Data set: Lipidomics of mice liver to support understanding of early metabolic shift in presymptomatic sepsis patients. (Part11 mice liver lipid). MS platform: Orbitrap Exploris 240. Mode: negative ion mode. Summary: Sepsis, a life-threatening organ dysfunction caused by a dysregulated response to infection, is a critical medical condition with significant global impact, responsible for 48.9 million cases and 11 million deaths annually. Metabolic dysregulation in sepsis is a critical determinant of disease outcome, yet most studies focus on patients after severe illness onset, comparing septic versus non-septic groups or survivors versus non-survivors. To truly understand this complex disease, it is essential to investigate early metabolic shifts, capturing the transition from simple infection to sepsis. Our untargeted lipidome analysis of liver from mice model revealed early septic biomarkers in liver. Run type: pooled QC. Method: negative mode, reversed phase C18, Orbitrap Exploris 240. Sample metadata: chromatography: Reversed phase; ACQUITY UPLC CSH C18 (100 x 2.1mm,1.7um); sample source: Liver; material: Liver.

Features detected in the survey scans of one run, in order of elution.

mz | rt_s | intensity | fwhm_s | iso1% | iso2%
876.574 | 457 | 1.6e5 | 6 | - | -
836.545 | 457 | 1.5e5 | 5 | - | -
854.522 | 457 | 7.0e5 | 12 | 58 | -
249.978 | 457 | 6.7e5 | 3 | - | -
235.926 | 457 | 3.9e5 | 3 | - | -
850.559 | 457 | 3.2e5 | 8 | 39 | -
977.133 | 457 | 3.1e5 | 3 | - | -
1007.536 | 457 | 3.1e5 | 7 | 33 | -
887.529 | 457 | 2.9e5 | 14 | 49 | -
936.539 | 457 | 2.8e5 | 8 | - | -
950.493 | 457 | 2.4e5 | 8 | - | -
993.485 | 457 | 1.6e5 | 8 | - | -
892.175 | 457 | 1.5e5 | 5 | - | -
938.534 | 458 | 7.7e5 | 10 | - | -
934.523 | 458 | 3.9e5 | 15 | - | -
940.541 | 458 | 1.6e5 | 8 | - | -
948.499 | 458 | 1.5e5 | 20 | - | -
843.208 | 458 | 1.4e5 | 5 | - | -
491.090 | 458 | 1.4e5 | 5 | - | -
829.194 | 459 | 1.0e6 | 7 | 70 | 49
916.539 | 459 | 3.8e5 | 15 | - | -
820.550 | 459 | 3.0e5 | 22 | - | -
639.127 | 459 | 2.8e5 | 7 | - | -
795.534 | 459 | 2.7e5 | 10 | - | -
954.509 | 459 | 2.0e5 | 10 | - | -
683.171 | 459 | 1.7e5 | 4 | - | -
924.138 | 459 | 1.6e5 | 7 | - | -
607.328 | 459 | 2.4e5 | 14 | - | -
857.117 | 459 | 2.3e5 | 6 | 84 | 73
828.196 | 459 | 2.0e5 | 8 | - | -
847.086 | 459 | 2.0e5 | 6 | - | -
984.527 | 459 | 1.8e5 | 8 | 48 | -
508.049 | 459 | 1.5e5 | 8 | - | -
1000.505 | 460 | 8.8e5 | 9 | 49 | 19
892.084 | 460 | 7.2e5 | 6 | 69 | 92
860.519 | 460 | 4.6e5 | 8 | 41 | 43
939.538 | 460 | 4.0e5 | 8 | - | -
1068.493 | 460 | 3.2e5 | 7 | 57 | -
1130.463 | 460 | 1.8e5 | 7 | 49 | -
938.475 | 460 | 1.7e5 | 8 | - | -
685.481 | 460 | 1.4e5 | 8 | - | -
1062.476 | 461 | 3.3e5 | 10 | 46 | 23
922.493 | 461 | 2.7e5 | 10 | - | -
952.093 | 461 | 2.2e5 | 6 | 70 | 65
990.482 | 461 | 1.8e5 | 10 | - | -
820.190 | 461 | 5.3e5 | 6 | 68 | 68
688.492 | 461 | 2.8e5 | 7 | - | -
1006.522 | 462 | 1.9e5 | 7 | - | -
928.505 | 462 | 1.6e5 | 6 | - | -
256.955 | 463 | 1.4e6 | 16 | - | -
221.025 | 463 | 9.3e5 | 21 | 9 | -
493.242 | 463 | 8.7e5 | 20 | 29 | -
299.002 | 463 | 6.4e5 | 10 | 7 | -
346.018 | 463 | 4.5e5 | 18 | - | -
341.049 | 463 | 3.5e5 | 10 | - | -
228.960 | 463 | 2.1e5 | 15 | - | -
252.997 | 463 | 2.1e5 | 12 | - | -
271.007 | 464 | 1.5e5 | 16 | - | -
219.845 | 464 | 2.1e5 | 7 | - | -
204.974 | 464 | 2.0e5 | 10 | - | -
862.091 | 465 | 3.9e5 | 6 | 74 | 99
207.976 | 465 | 2.8e5 | 18 | - | -
872.118 | 465 | 2.5e5 | 6 | - | -
249.978 | 465 | 2.5e5 | 8 | - | -
854.061 | 465 | 1.9e5 | 5 | 61 | 37
852.063 | 465 | 1.4e5 | 6 | 83 | -
239.949 | 465 | 1.4e5 | 12 | - | -
964.549 | 466 | 3.9e5 | 14 | 50 | 17
1026.520 | 466 | 3.6e5 | 16 | - | -
880.538 | 466 | 2.7e5 | 13 | 52 | -
787.532 | 466 | 1.5e5 | 10 | - | -
912.536 | 467 | 1.6e5 | 12 | 84 | 68
947.181 | 468 | 9.7e5 | 12 | 76 | -
958.533 | 468 | 8.7e5 | 13 | 50 | 18
864.575 | 468 | 8.1e5 | 8 | 49 | 17
818.547 | 468 | 4.8e5 | 13 | - | -
814.539 | 468 | 2.9e5 | 8 | 61 | -
786.529 | 468 | 2.7e5 | 8 | - | -
845.565 | 468 | 2.0e5 | 11 | 49 | -
1094.508 | 468 | 1.8e5 | 12 | 57 | -
817.157 | 468 | 8.1e5 | 8 | 75 | -
815.176 | 468 | 4.6e5 | 8 | 81 | -
950.180 | 468 | 4.2e5 | 12 | 43 | -
939.160 | 468 | 3.9e5 | 8 | 85 | 71
878.591 | 468 | 3.4e5 | 10 | 58 | -
875.486 | 468 | 3.0e5 | 11 | - | -
820.154 | 468 | 2.7e5 | 7 | - | -
1027.524 | 468 | 2.2e5 | 15 | 40 | -
901.486 | 468 | 1.8e5 | 8 | - | -
931.143 | 468 | 1.6e5 | 12 | - | -
932.101 | 468 | 1.4e5 | 9 | - | -
869.165 | 469 | 1.3e6 | 10 | 79 | 101
803.105 | 469 | 6.9e5 | 8 | 76 | 64
858.452 | 469 | 2.0e5 | 11 | - | -
942.555 | 469 | 1.5e5 | 16 | 82 | -
868.465 | 470 | 1.4e6 | 10 | 48 | 19
863.162 | 470 | 1.0e6 | 7 | 77 | 67
1009.145 | 470 | 1.6e5 | 17 | 67 | -
929.132 | 470 | 1.4e5 | 9 | - | -
936.453 | 470 | 6.4e5 | 12 | 58 | -
1478.023 | 470 | 5.3e5 | 7 | 94 | 45
570.086 | 470 | 5.2e5 | 7 | 29 | -
872.487 | 470 | 2.2e5 | 8 | - | -
884.438 | 470 | 1.8e5 | 8 | 46 | 65
874.482 | 471 | 6.2e5 | 10 | - | -
836.475 | 471 | 4.2e5 | 8 | 46 | -
900.482 | 471 | 3.1e5 | 8 | - | -
852.491 | 471 | 2.3e5 | 8 | 57 | -
998.423 | 471 | 2.3e5 | 10 | 53 | 29
823.479 | 471 | 1.9e5 | 11 | - | -
231.932 | 471 | 1.6e5 | 18 | - | -
877.123 | 472 | 3.8e5 | 16 | 87 | -
796.466 | 472 | 3.6e5 | 12 | 43 | 37
1004.440 | 472 | 2.5e5 | 11 | 52 | -
903.154 | 472 | 1.9e5 | 10 | 66 | -
1027.153 | 472 | 1.8e5 | 6 | 63 | -
890.456 | 472 | 1.7e5 | 10 | - | -
898.184 | 472 | 1.4e5 | 10 | 69 | 35
942.469 | 473 | 1.8e5 | 8 | 61 | -
1103.132 | 474 | 1.5e5 | 3 | - | -
1066.410 | 474 | 1.5e5 | 10 | - | -
1090.105 | 475 | 3.4e5 | 16 | - | -
715.511 | 475 | 1.5e5 | 8 | - | -
1100.133 | 476 | 2.2e5 | 10 | - | -
1102.133 | 476 | 2.2e5 | 5 | - | -
1031.094 | 477 | 1.3e6 | 14 | - | -
995.198 | 477 | 5.2e5 | 13 | 85 | -
1046.116 | 477 | 4.8e5 | 10 | - | -
1064.124 | 477 | 2.3e5 | 3 | - | -
297.153 | 477 | 1.8e5 | 6 | - | -
1101.051 | 477 | 2.4e5 | 3 | - | -
1043.176 | 477 | 2.0e5 | 5 | - | -
954.129 | 478 | 5.3e5 | 6 | - | -
931.226 | 478 | 2.7e5 | 6 | - | -
956.127 | 478 | 2.6e5 | 5 | - | -
440.888 | 478 | 2.3e5 | 10 | - | -
1037.209 | 478 | 2.2e5 | 4 | - | -
1056.042 | 478 | 2.0e5 | 6 | - | -
1103.048 | 478 | 1.8e5 | 5 | - | -
304.914 | 479 | 8.3e5 | 12 | - | -
1065.220 | 479 | 8.2e5 | 9 | 52 | 46
1036.087 | 479 | 3.9e5 | 12 | - | -
1036.157 | 479 | 3.2e5 | 8 | - | -
1048.118 | 479 | 3.1e5 | 7 | - | -
1012.230 | 479 | 2.7e5 | 6 | - | -
310.931 | 479 | 2.5e5 | 8 | - | -
1094.100 | 479 | 2.3e5 | 9 | - | -
1066.119 | 479 | 2.2e5 | 6 | - | -
1146.094 | 479 | 2.0e5 | 5 | - | -
1071.179 | 479 | 9.5e5 | 13 | 97 | 80
985.213 | 479 | 7.9e5 | 6 | - | -
1063.228 | 479 | 7.4e5 | 11 | 82 | -
1049.118 | 479 | 4.8e5 | 10 | - | -
317.072 | 479 | 4.6e5 | 8 | - | -
1034.158 | 479 | 3.6e5 | 10 | - | -
996.126 | 479 | 3.5e5 | 9 | 88 | 61
995.125 | 479 | 3.1e5 | 12 | - | -
994.202 | 479 | 3.0e5 | 12 | - | -
1024.437 | 479 | 2.7e5 | 9 | - | -
299.043 | 480 | 1.3e6 | 6 | - | -
581.068 | 480 | 7.5e5 | 6 | - | -
729.177 | 480 | 6.6e5 | 8 | - | -
987.211 | 480 | 5.9e5 | 8 | 84 | -
976.234 | 480 | 5.8e5 | 8 | - | -
1030.455 | 480 | 4.0e5 | 8 | 43 | -
1077.111 | 480 | 3.8e5 | 8 | - | -
315.057 | 480 | 3.7e5 | 8 | - | -
1089.184 | 480 | 3.6e5 | 8 | 91 | 51
1081.113 | 480 | 3.2e5 | 6 | - | -
1047.117 | 480 | 2.9e5 | 8 | - | -
238.312 | 480 | 2.8e5 | 8 | - | -
932.224 | 480 | 2.7e5 | 6 | 82 | -
1014.229 | 480 | 2.6e5 | 6 | - | -
968.483 | 480 | 2.4e5 | 5 | - | -
669.119 | 481 | 1.4e6 | 9 | - | -
1067.117 | 481 | 3.2e5 | 7 | - | -
288.936 | 481 | 3.0e5 | 15 | - | -
237.806 | 481 | 2.6e5 | 3 | - | -
970.162 | 481 | 2.4e5 | 6 | - | -
238.055 | 481 | 2.4e5 | 3 | - | -
339.200 | 481 | 1.8e5 | 10 | - | -
508.122 | 481 | 1.2e6 | 7 | - | -
953.131 | 481 | 9.9e5 | 9 | - | -
1027.196 | 481 | 7.4e5 | 13 | 33 | -
962.468 | 481 | 7.1e5 | 10 | - | -
953.108 | 481 | 6.4e5 | 6 | - | -
986.212 | 481 | 5.9e5 | 7 | - | -
509.119 | 481 | 5.8e5 | 7 | - | -
203.082 | 481 | 5.3e5 | 16 | - | -
1079.113 | 481 | 3.8e5 | 10 | - | -
237.813 | 481 | 3.3e5 | 8 | - | -
238.062 | 481 | 3.0e5 | 8 | - | -
731.176 | 481 | 3.0e5 | 9 | - | -
227.493 | 481 | 2.6e5 | 10 | - | -
238.305 | 481 | 2.5e5 | 6 | - | -
776.523 | 481 | 2.4e5 | 12 | - | -
988.153 | 481 | 2.0e5 | 7 | - | -
1030.092 | 482 | 1.4e6 | 14 | - | -
670.120 | 482 | 1.1e6 | 6 | 66 | -
1005.151 | 482 | 8.4e5 | 7 | 95 | 107
